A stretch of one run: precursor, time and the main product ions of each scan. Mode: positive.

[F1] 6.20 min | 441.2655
high (over 40%): 441.263
mid (10 to 40%): 153.130 / 187.072 / 209.090 / 239.128 / 251.130 / 287.127 / 291.086 / 309.136 / 335.190

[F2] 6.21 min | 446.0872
high (over 40%): 444.088 / 446.085
low (up to 10%): 152.999 / 169.105 / 219.021 / 264.107 / 284.154 / 300.137 / 411.243 / 444.162

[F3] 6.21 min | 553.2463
high (over 40%): 553.245
mid (10 to 40%): 453.233 / 465.191 / 525.248 / 551.355
low (up to 10%): 451.186 / 452.224 / 513.238 / 526.256 / 551.232

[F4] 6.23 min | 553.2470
high (over 40%): 553.245
mid (10 to 40%): 453.234 / 525.249 / 551.356
low (up to 10%): 421.924 / 423.914 / 452.166 / 465.182 / 509.244 / 526.244

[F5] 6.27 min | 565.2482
high (over 40%): 565.243
mid (10 to 40%): 463.207 / 521.225 / 522.227 / 523.229 / 536.234 / 547.239 / 550.221 / 562.237 / 563.229

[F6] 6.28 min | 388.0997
high (over 40%): 352.122 / 354.116 / 388.097
mid (10 to 40%): 353.128
low (up to 10%): 149.021 / 316.139 / 355.120 / 369.186 / 385.238 / 386.237

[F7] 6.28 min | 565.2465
high (over 40%): 565.246
mid (10 to 40%): 521.224 / 522.228 / 523.217 / 536.235 / 537.241 / 548.251 / 550.223 / 551.222 / 563.235

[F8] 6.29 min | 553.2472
high (over 40%): 551.356 / 553.245
mid (10 to 40%): 409.252 / 465.187 / 551.267
low (up to 10%): 188.064 / 378.862 / 416.089 / 525.255 / 551.449

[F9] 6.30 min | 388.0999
high (over 40%): 352.121 / 354.119 / 388.097
mid (10 to 40%): 353.124
low (up to 10%): 316.140 / 355.121 / 356.116 / 368.104 / 386.064 / 386.239

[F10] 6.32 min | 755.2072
high (over 40%): 352.120 / 388.097 / 390.095
mid (10 to 40%): 354.116 / 386.060 / 389.102 / 391.097 / 392.092
low (up to 10%): 353.125 / 384.063

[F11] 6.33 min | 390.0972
high (over 40%): 352.120 / 354.118 / 388.098 / 390.094
mid (10 to 40%): 353.119 / 355.119
low (up to 10%): 356.116 / 357.120 / 387.264 / 388.242

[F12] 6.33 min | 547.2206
high (over 40%): 547.216
mid (10 to 40%): 205.122 / 359.180
low (up to 10%): 201.995 / 206.131 / 287.141 / 425.240 / 465.244 / 511.243 / 530.197

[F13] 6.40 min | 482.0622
high (over 40%): 444.083 / 479.272 / 480.065 / 482.061
mid (10 to 40%): 111.045 / 221.135 / 251.024 / 446.082 / 448.077 / 480.273

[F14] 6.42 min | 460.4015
high (over 40%): 460.400
mid (10 to 40%): 428.054
low (up to 10%): 191.002 / 236.057 / 426.053 / 427.053 / 429.058 / 430.050 / 430.086 / 458.087

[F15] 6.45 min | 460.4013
high (over 40%): 460.399
low (up to 10%): 191.001 / 194.051 / 199.098 / 215.092 / 301.210 / 341.122 / 377.200 / 426.044 / 430.079

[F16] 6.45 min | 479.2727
high (over 40%): 477.329 / 479.272
mid (10 to 40%): 108.012 / 111.044 / 131.081 / 132.106 / 155.030 / 194.997 / 304.233 / 445.679

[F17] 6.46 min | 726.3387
high (over 40%): 708.324 / 709.325
mid (10 to 40%): 282.150 / 324.153 / 342.169 / 676.297 / 710.337 / 711.332 / 724.304 / 726.339

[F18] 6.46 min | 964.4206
high (over 40%): 964.419
mid (10 to 40%): 635.200 / 747.315 / 748.327 / 876.317 / 877.332 / 878.350 / 944.381 / 960.477 / 962.401

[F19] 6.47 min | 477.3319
high (over 40%): 477.329
mid (10 to 40%): 194.999 / 362.082 / 400.057
low (up to 10%): 111.047 / 146.098 / 251.043 / 272.113 / 332.698 / 460.307

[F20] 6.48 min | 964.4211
high (over 40%): 962.402 / 964.418
mid (10 to 40%): 402.136 / 635.198 / 636.222 / 747.323 / 748.324 / 877.331 / 944.381 / 945.382

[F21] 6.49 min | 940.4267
high (over 40%): 377.166 / 613.216 / 675.305 / 693.320 / 707.331 / 725.342
mid (10 to 40%): 503.197 / 676.303 / 726.352 / 926.448

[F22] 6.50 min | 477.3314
high (over 40%): 477.334
mid (10 to 40%): 144.089 / 195.000 / 221.121
low (up to 10%): 248.971 / 320.229 / 398.075 / 408.194 / 432.199 / 444.090

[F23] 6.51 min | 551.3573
high (over 40%): 551.355
mid (10 to 40%): 549.241
low (up to 10%): 187.132 / 359.159 / 367.154 / 427.866 / 435.187 / 442.843 / 460.202 / 525.269

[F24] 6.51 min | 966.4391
high (over 40%): 966.432
mid (10 to 40%): 369.878 / 747.329 / 748.326 / 867.403 / 876.322 / 877.349 / 962.407 / 963.405 / 964.425

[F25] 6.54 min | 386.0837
high (over 40%): 386.082
low (up to 10%): 65.061 / 122.096 / 128.117 / 152.102 / 191.125 / 218.250 / 230.907 / 325.134 / 340.175

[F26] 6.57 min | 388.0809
high (over 40%): 388.078
mid (10 to 40%): 386.081
low (up to 10%): 177.968 / 230.142 / 230.961 / 268.087 / 275.961 / 341.221 / 385.189 / 386.302

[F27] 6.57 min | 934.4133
high (over 40%): 934.407
low (up to 10%): 158.964 / 244.047 / 335.179 / 380.075 / 833.355 / 873.414 / 890.396 / 916.399 / 917.408

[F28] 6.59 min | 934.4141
high (over 40%): 934.406
low (up to 10%): 478.021 / 535.149 / 733.305 / 736.257 / 738.246 / 764.243 / 835.312 / 916.391 / 917.395

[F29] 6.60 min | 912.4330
high (over 40%): 912.429
mid (10 to 40%): 377.168 / 395.190 / 521.215 / 675.306 / 693.305 / 795.349 / 876.402 / 878.407 / 894.414

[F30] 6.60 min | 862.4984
high (over 40%): 759.429 / 862.493
mid (10 to 40%): 298.125 / 403.239 / 760.443 / 761.425 / 777.446 / 779.451 / 845.498 / 846.487

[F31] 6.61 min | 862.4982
high (over 40%): 862.497
mid (10 to 40%): 759.438 / 760.435 / 761.446 / 844.489
low (up to 10%): 294.127 / 398.141 / 846.481 / 859.530 / 860.488

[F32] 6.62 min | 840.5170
high (over 40%): 840.515
mid (10 to 40%): 290.246 / 291.254 / 387.247 / 413.126 / 480.065 / 607.385 / 822.507 / 823.503 / 824.398

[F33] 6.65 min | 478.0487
high (over 40%): 444.085 / 446.085 / 478.048
mid (10 to 40%): 111.043 / 116.076 / 220.122 / 274.776 / 283.105 / 386.684 / 442.288

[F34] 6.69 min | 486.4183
high (over 40%): 486.413
mid (10 to 40%): 137.128
low (up to 10%): 157.103 / 224.101 / 252.159 / 326.340 / 450.773 / 484.052 / 484.083 / 484.311

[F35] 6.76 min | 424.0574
high (over 40%): 386.079 / 388.079 / 424.054
mid (10 to 40%): 315.149 / 377.314 / 387.080 / 390.074 / 390.113 / 422.058 / 422.118

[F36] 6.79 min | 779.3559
high (over 40%): 779.352
mid (10 to 40%): 677.277
low (up to 10%): 147.052 / 184.106 / 226.949 / 252.156 / 275.139 / 450.195 / 678.286 / 776.315

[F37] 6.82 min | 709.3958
high (over 40%): 709.396
mid (10 to 40%): 447.260 / 562.326
low (up to 10%): 304.185 / 305.187 / 349.205 / 563.331 / 586.262 / 694.349 / 707.312

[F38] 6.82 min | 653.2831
high (over 40%): 653.279
mid (10 to 40%): 353.124 / 506.228 / 507.219 / 512.151 / 550.222 / 552.214 / 568.229 / 569.242 / 609.242

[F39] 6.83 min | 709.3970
high (over 40%): 709.392
low (up to 10%): 304.188 / 305.211 / 447.266 / 516.322 / 561.217 / 562.313 / 563.331 / 706.314 / 707.488

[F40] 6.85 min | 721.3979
high (over 40%): 721.395
mid (10 to 40%): 134.095 / 217.134 / 263.139 / 270.184 / 323.215 / 365.183 / 422.044 / 459.268 / 694.305

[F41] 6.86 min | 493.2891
high (over 40%): 493.288
mid (10 to 40%): 111.043 / 194.995 / 251.027 / 490.111 / 491.102
low (up to 10%): 120.062 / 195.099 / 288.920 / 409.204

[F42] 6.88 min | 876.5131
high (over 40%): 773.454 / 876.510
mid (10 to 40%): 545.357 / 774.458 / 775.442 / 776.442 / 858.493 / 859.508 / 862.496 / 874.457

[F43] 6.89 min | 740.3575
high (over 40%): 338.175 / 456.198 / 459.264 / 481.247 / 551.305 / 596.309 / 619.244 / 721.386 / 722.336 / 723.348

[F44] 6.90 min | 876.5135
high (over 40%): 876.508
mid (10 to 40%): 773.450 / 774.448 / 775.444 / 874.490
low (up to 10%): 290.248 / 776.444 / 791.456 / 858.487 / 859.502

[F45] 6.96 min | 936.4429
high (over 40%): 639.239 / 936.442
mid (10 to 40%): 438.141 / 577.247 / 640.250 / 641.248 / 834.480 / 877.463 / 934.509
low (up to 10%): 321.192

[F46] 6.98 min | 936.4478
high (over 40%): 936.442
mid (10 to 40%): 580.259 / 639.246
low (up to 10%): 288.927 / 508.205 / 532.780 / 538.195 / 640.252 / 641.237 / 664.248

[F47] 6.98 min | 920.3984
high (over 40%): 920.392
mid (10 to 40%): 425.151 / 916.459
low (up to 10%): 180.189 / 267.175 / 719.288 / 853.561 / 870.376 / 890.365 / 902.387

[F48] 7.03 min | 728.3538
high (over 40%): 710.343 / 711.347 / 712.349
mid (10 to 40%): 104.067 / 154.089 / 170.124 / 360.135 / 481.215 / 708.368 / 728.346

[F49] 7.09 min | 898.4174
high (over 40%): 238.932 / 560.970 / 742.949 / 780.988 / 802.051 / 848.021 / 849.039 / 866.047 / 880.037 / 896.060

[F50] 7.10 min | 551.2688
high (over 40%): 297.051 / 462.050 / 462.085 / 474.043 / 503.996 / 522.004 / 523.052 / 533.033 / 534.041 / 548.126

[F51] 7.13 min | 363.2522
high (over 40%): 105.030 / 120.036 / 127.068 / 195.983 / 213.076 / 261.308 / 286.189 / 287.038 / 319.095 / 319.960

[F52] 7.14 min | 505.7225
high (over 40%): 395.998 / 397.000
mid (10 to 40%): 270.963 / 336.979 / 361.989 / 362.996 / 364.989 / 370.985 / 377.991 / 386.998

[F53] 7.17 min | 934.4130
high (over 40%): 220.029 / 459.063 / 536.948 / 641.014 / 789.867 / 814.556 / 867.984 / 872.038 / 890.000 / 917.025

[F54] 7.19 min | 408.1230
high (over 40%): 369.989 / 371.990 / 405.956
mid (10 to 40%): 293.044 / 307.105 / 334.029 / 337.075 / 338.091 / 372.993 / 385.397

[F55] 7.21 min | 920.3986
high (over 40%): 858.033 / 902.003
mid (10 to 40%): 718.993 / 819.001 / 819.986 / 820.967 / 860.036 / 888.000 / 904.003 / 918.002

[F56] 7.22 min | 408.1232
high (over 40%): 405.954
mid (10 to 40%): 369.992 / 371.989 / 372.990 / 373.986
low (up to 10%): 95.053 / 245.776 / 330.000 / 334.028 / 370.996

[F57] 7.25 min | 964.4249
high (over 40%): 962.000
mid (10 to 40%): 163.005 / 181.040 / 432.011 / 573.938 / 863.977 / 918.043 / 948.105 / 960.115 / 962.071

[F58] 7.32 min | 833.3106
high (over 40%): 135.028 / 157.035 / 288.807 / 730.928 / 786.992 / 788.981 / 814.953 / 815.957 / 816.954 / 817.967

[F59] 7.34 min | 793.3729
high (over 40%): 691.011
mid (10 to 40%): 692.014 / 693.011 / 694.004 / 775.031

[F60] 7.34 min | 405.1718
high (over 40%): 282.920 / 337.091 / 367.352
mid (10 to 40%): 188.920 / 211.930 / 224.935 / 225.042 / 301.953 / 314.951 / 366.026

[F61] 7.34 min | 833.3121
high (over 40%): 288.801 / 730.929 / 731.936 / 732.934 / 733.941 / 752.773 / 814.954 / 816.960 / 817.955 / 830.094

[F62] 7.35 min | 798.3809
high (over 40%): 794.039 / 795.034 / 796.034
mid (10 to 40%): 693.005
low (up to 10%): 377.025 / 385.077 / 691.004 / 692.018 / 694.010 / 780.075

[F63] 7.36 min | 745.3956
high (over 40%): 337.167 / 385.154 / 398.010 / 433.976 / 435.968 / 483.161 / 501.159 / 598.212 / 724.198 / 743.221

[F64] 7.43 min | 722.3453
high (over 40%): 704.329 / 705.332 / 706.323
mid (10 to 40%): 209.136 / 304.173 / 306.178 / 332.165 / 337.237 / 342.163 / 707.326

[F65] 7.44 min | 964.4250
high (over 40%): 964.418
mid (10 to 40%): 902.433 / 936.420
low (up to 10%): 864.325 / 880.443 / 903.433 / 918.415 / 937.428 / 938.427 / 947.410

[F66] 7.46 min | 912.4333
high (over 40%): 912.428
mid (10 to 40%): 345.142 / 543.194 / 625.272 / 643.286 / 781.313 / 863.390 / 881.409 / 894.421 / 896.419

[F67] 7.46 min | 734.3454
high (over 40%): 716.331 / 717.332 / 718.332
mid (10 to 40%): 306.187 / 332.163 / 368.137 / 386.154 / 501.216 / 719.329 / 734.338

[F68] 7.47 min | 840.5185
high (over 40%): 290.248 / 840.513
mid (10 to 40%): 104.069 / 390.304 / 486.325 / 790.461 / 822.505 / 824.498 / 837.387 / 838.412

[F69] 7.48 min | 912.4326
high (over 40%): 912.427
mid (10 to 40%): 539.216 / 894.417
low (up to 10%): 345.149 / 363.158 / 489.179 / 693.312 / 862.394 / 866.449 / 895.412

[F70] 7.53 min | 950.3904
high (over 40%): 950.378
low (up to 10%): 187.088 / 207.106 / 227.057 / 277.120 / 469.120 / 763.323 / 932.364 / 947.434 / 947.537

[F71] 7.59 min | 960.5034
high (over 40%): 960.497
mid (10 to 40%): 233.110 / 581.255 / 630.299 / 902.425 / 942.491 / 943.494 / 956.502 / 958.486 / 958.954

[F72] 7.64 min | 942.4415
high (over 40%): 938.407 / 939.406
mid (10 to 40%): 876.413 / 884.433 / 928.392 / 937.410 / 940.414 / 942.431
low (up to 10%): 736.303 / 914.498

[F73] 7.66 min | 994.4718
high (over 40%): 994.461
mid (10 to 40%): 591.149 / 691.295 / 765.331 / 934.400 / 935.431 / 976.485 / 978.476 / 992.633
low (up to 10%): 563.118

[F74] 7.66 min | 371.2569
high (over 40%): 371.256
mid (10 to 40%): 165.051
low (up to 10%): 147.987 / 148.108 / 229.122 / 241.256 / 256.121 / 260.089 / 265.129 / 268.308

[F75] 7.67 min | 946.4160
high (over 40%): 946.409
mid (10 to 40%): 848.340 / 928.383
low (up to 10%): 661.424 / 786.357 / 866.370 / 884.383 / 896.385 / 942.439 / 943.436

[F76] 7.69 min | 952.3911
high (over 40%): 950.383 / 952.377
mid (10 to 40%): 226.941 / 664.235 / 851.299 / 930.408 / 947.404 / 948.404 / 949.419
low (up to 10%): 914.386

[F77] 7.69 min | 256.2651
high (over 40%): 256.264
low (up to 10%): 95.048 / 123.123 / 149.135 / 169.061 / 177.974 / 191.105 / 193.108 / 237.182 / 238.144

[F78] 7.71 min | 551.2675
high (over 40%): 551.266
mid (10 to 40%): 460.228 / 533.258 / 534.251
low (up to 10%): 435.215 / 449.239 / 461.231 / 465.228 / 476.257 / 523.273

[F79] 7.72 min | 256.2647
high (over 40%): 256.263
low (up to 10%): 53.990 / 138.947 / 179.109 / 189.089 / 189.165 / 214.113 / 232.925 / 240.095 / 244.031

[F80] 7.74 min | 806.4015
high (over 40%): 788.392 / 789.390 / 790.387 / 806.398
mid (10 to 40%): 147.089 / 226.952 / 230.113 / 559.277 / 791.386 / 792.393

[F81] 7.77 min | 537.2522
high (over 40%): 509.255 / 537.250
mid (10 to 40%): 449.199 / 510.252
low (up to 10%): 177.131 / 233.110 / 243.037 / 345.333 / 366.933 / 388.365

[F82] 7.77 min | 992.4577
high (over 40%): 992.454
low (up to 10%): 123.079 / 226.944 / 682.276 / 686.451 / 779.376 / 860.425 / 893.385 / 894.444 / 941.747

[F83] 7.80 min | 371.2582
high (over 40%): 371.255
mid (10 to 40%): 157.098 / 251.177 / 313.211
low (up to 10%): 81.942 / 110.067 / 166.086 / 229.159 / 246.850 / 263.122

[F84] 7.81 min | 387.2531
high (over 40%): 258.160 / 299.163
mid (10 to 40%): 217.120 / 218.128 / 259.163 / 387.251
low (up to 10%): 275.160 / 300.166 / 369.241 / 385.235

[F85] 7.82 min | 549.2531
high (over 40%): 521.255 / 549.251
mid (10 to 40%): 406.233 / 433.201 / 449.228 / 493.253 / 494.270 / 522.261 / 547.353
low (up to 10%): 547.401

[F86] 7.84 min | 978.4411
high (over 40%): 978.435
mid (10 to 40%): 916.462 / 950.437 / 974.505 / 975.525 / 976.510
low (up to 10%): 952.443 / 957.513 / 958.503 / 959.496

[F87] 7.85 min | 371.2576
high (over 40%): 371.255
mid (10 to 40%): 161.132 / 293.173 / 308.139 / 311.190 / 312.197
low (up to 10%): 137.065 / 231.914 / 240.234 / 316.326

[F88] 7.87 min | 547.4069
high (over 40%): 293.178 / 311.189
mid (10 to 40%): 294.182 / 312.193 / 329.200 / 547.400
low (up to 10%): 330.207 / 421.239 / 521.249 / 545.362

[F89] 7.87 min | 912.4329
high (over 40%): 912.424
mid (10 to 40%): 575.401 / 892.397 / 893.408 / 894.421
low (up to 10%): 299.198 / 661.290 / 675.299 / 742.263 / 910.418

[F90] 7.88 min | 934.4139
high (over 40%): 934.409
mid (10 to 40%): 916.387 / 932.390
low (up to 10%): 299.197 / 345.202 / 872.417 / 873.418 / 884.395 / 917.408 / 918.503

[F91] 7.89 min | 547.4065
high (over 40%): 293.179 / 311.189
mid (10 to 40%): 294.180 / 312.191 / 329.200 / 547.399
low (up to 10%): 313.193 / 334.211 / 421.250 / 521.266

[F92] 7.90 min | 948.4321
high (over 40%): 948.422
low (up to 10%): 457.285 / 607.914 / 630.305 / 847.360 / 904.395 / 930.416 / 932.395 / 946.405 / 946.508

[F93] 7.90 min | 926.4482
high (over 40%): 926.440
mid (10 to 40%): 797.308 / 876.407 / 908.438 / 909.456
low (up to 10%): 877.404 / 880.458 / 896.418 / 910.421 / 922.001

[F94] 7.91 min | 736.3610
high (over 40%): 718.345
mid (10 to 40%): 119.085 / 332.163 / 368.144 / 369.139 / 371.255 / 388.153 / 719.350 / 720.338 / 736.361

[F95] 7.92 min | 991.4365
high (over 40%): 991.427
mid (10 to 40%): 229.110 / 243.111 / 333.246 / 600.186 / 775.351 / 932.429 / 988.506
low (up to 10%): 292.919 / 383.122

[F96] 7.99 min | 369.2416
high (over 40%): 369.238
mid (10 to 40%): 299.197 / 367.183
low (up to 10%): 133.033 / 151.043 / 232.937 / 293.206 / 324.158 / 327.211 / 348.253

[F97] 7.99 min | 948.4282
high (over 40%): 946.410 / 948.419
low (up to 10%): 297.066 / 674.314 / 747.322 / 848.326 / 884.399 / 922.939 / 928.405 / 945.456

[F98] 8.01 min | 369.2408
high (over 40%): 369.240
mid (10 to 40%): 299.197
low (up to 10%): 214.944 / 221.112 / 228.145 / 279.221 / 281.180 / 367.193 / 367.219 / 367.285

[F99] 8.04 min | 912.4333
high (over 40%): 912.430
mid (10 to 40%): 599.304 / 862.387 / 894.414 / 895.421
low (up to 10%): 163.145 / 363.168 / 364.159 / 377.177 / 409.200

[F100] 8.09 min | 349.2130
high (over 40%): 349.210
mid (10 to 40%): 187.150 / 329.219 / 330.245
low (up to 10%): 132.073 / 141.072 / 204.178 / 302.219 / 331.280 / 347.188

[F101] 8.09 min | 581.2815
high (over 40%): 581.277
mid (10 to 40%): 343.200 / 479.200 / 536.282 / 553.258 / 553.269
low (up to 10%): 451.229 / 454.229 / 465.025 / 551.257

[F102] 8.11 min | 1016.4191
high (over 40%): 948.426 / 949.429
mid (10 to 40%): 950.430
low (up to 10%): 606.170 / 926.381 / 927.380 / 930.400 / 951.427 / 1012.395 / 1016.415

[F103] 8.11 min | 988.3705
high (over 40%): 988.367
mid (10 to 40%): 713.229 / 787.266 / 970.357 / 972.350
low (up to 10%): 715.221 / 926.361 / 927.373 / 928.361 / 952.348

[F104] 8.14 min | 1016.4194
high (over 40%): 948.427 / 949.429
mid (10 to 40%): 547.106 / 579.138 / 607.162 / 926.381 / 950.428 / 951.424 / 1012.401 / 1013.411

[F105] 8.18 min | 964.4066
high (over 40%): 964.400
low (up to 10%): 306.134 / 530.210 / 629.781 / 689.279 / 794.216 / 863.345 / 903.392 / 946.377 / 962.442

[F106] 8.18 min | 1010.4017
high (over 40%): 948.425
mid (10 to 40%): 926.369 / 949.430 / 1010.400
low (up to 10%): 517.110 / 545.102 / 573.131 / 577.123 / 578.123 / 605.154

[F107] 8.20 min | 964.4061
high (over 40%): 964.399
low (up to 10%): 676.257 / 763.294 / 847.060 / 864.320 / 902.400 / 947.401 / 948.384 / 951.462 / 961.505

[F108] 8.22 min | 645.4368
high (over 40%): 645.433
mid (10 to 40%): 415.273 / 513.355 / 514.353 / 529.347 / 605.390 / 630.314
low (up to 10%): 282.111 / 643.395 / 643.429

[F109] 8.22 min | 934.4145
high (over 40%): 930.446 / 931.448
mid (10 to 40%): 929.441 / 932.441 / 934.406
low (up to 10%): 163.146 / 557.237 / 760.284 / 879.373 / 880.404

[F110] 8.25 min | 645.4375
high (over 40%): 645.433
mid (10 to 40%): 513.355 / 514.353
low (up to 10%): 259.130 / 529.359 / 612.425 / 613.420 / 627.475 / 628.299 / 630.311

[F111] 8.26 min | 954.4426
high (over 40%): 950.427 / 951.427
mid (10 to 40%): 949.427 / 952.425
low (up to 10%): 675.284 / 818.319 / 850.348 / 888.410 / 932.422 / 933.415

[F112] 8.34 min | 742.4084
high (over 40%): 724.393 / 742.403
mid (10 to 40%): 352.227 / 725.397 / 726.388 / 727.397
low (up to 10%): 192.137 / 206.154 / 332.143 / 724.505

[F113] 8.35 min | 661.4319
high (over 40%): 661.428
mid (10 to 40%): 247.131 / 294.133 / 511.331 / 529.345 / 530.355
low (up to 10%): 120.051 / 277.219 / 373.275 / 659.422

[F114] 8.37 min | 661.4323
high (over 40%): 661.428
mid (10 to 40%): 161.058 / 259.129 / 529.348
low (up to 10%): 257.107 / 262.121 / 469.328 / 511.340 / 525.390 / 530.355

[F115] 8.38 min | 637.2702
high (over 40%): 637.267
mid (10 to 40%): 226.948 / 477.229 / 491.209 / 492.206 / 492.244 / 536.247 / 537.241 / 563.236 / 635.413

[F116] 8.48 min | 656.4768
high (over 40%): 429.297 / 642.304
mid (10 to 40%): 135.117 / 270.238 / 278.154 / 453.217 / 607.275 / 630.826 / 653.330 / 654.339

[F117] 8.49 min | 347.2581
high (over 40%): 347.256
mid (10 to 40%): 280.886
low (up to 10%): 109.065 / 141.123 / 196.765 / 249.159 / 299.200 / 311.205 / 345.140 / 345.166

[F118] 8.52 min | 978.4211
high (over 40%): 978.413
low (up to 10%): 168.054 / 285.182 / 467.540 / 578.367 / 689.258 / 878.332 / 916.409 / 946.396 / 961.411

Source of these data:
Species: Cyanobacteria
Instrument: maXis
Preparation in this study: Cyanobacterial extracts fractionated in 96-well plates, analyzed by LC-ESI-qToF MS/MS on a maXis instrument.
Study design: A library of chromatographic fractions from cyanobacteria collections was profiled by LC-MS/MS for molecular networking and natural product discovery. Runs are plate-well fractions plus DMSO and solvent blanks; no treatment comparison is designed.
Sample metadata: method: LC-ESI-qToF MS/MS, maXis
Title: Cyanobacteria
Repository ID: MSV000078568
